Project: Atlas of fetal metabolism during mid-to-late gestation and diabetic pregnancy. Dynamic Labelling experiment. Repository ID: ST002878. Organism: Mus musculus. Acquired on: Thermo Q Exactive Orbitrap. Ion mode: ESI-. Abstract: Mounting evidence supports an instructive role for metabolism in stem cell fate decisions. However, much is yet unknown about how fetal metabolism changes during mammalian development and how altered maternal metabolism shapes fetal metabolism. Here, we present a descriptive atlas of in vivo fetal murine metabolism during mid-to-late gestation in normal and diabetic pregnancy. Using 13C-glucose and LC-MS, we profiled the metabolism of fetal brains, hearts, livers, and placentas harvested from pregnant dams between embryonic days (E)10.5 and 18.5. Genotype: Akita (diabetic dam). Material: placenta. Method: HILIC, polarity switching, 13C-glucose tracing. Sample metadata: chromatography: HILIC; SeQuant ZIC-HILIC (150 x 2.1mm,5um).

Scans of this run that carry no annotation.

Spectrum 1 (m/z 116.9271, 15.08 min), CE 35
#m/z (Th),intensity
116.9269,100
99.9242,22
73.0280,6
90.0081,2
100.9242,2
94.9913,1
60.9915,1

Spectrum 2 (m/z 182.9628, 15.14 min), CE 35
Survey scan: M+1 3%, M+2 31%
#m/z (Th),intensity
112.9596,100
156.0553,19
182.9621,14

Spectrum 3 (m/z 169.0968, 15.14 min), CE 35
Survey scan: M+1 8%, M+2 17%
#m/z (Th),intensity
169.0969,100
125.0955,10
71.0122,9

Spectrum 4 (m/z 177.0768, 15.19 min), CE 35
#m/z (Th),intensity
122.9660,100
140.9762,78
156.9203,60
96.0877,51
152.0856,49
53.0169,39

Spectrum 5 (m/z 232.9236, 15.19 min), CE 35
#m/z (Th),intensity
214.9110,100
232.9231,68

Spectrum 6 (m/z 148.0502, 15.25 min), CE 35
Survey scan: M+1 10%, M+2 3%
#m/z (Th),intensity
106.0395,100
122.0343,50
67.0285,39
65.0130,36
108.0550,35
121.0274,34
107.0425,30
52.0046,26
105.0445,26
110.9728,25

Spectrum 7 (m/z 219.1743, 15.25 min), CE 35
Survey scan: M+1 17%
#m/z (Th),intensity
219.1742,100
78.9576,1

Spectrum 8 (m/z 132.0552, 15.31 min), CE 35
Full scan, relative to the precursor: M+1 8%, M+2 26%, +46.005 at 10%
#m/z (Th),intensity
115.9191,100
91.0285,27
106.0395,27
65.0132,26
115.0021,18
107.0234,12
80.9639,11
92.0319,11
92.0241,9
71.0122,8

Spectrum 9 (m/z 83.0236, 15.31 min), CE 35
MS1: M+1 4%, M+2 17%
#m/z (Th),intensity
83.0235,100
65.0128,2
65.0666,1
65.9970,1
65.0467,1
73.8985,1

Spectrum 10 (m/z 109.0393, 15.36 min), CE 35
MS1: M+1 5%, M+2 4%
#m/z (Th),intensity
68.0126,100
78.2450,31
63.0073,29
57.1560,27
81.1235,26
58.8267,23
56.9666,22

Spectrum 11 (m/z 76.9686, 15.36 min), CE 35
#m/z (Th),intensity
76.9685,100
58.9705,1
59.9659,1

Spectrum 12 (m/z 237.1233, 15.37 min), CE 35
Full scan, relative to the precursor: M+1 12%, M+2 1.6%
#m/z (Th),intensity
237.1233,100
193.1329,19
199.2549,2
101.9818,2
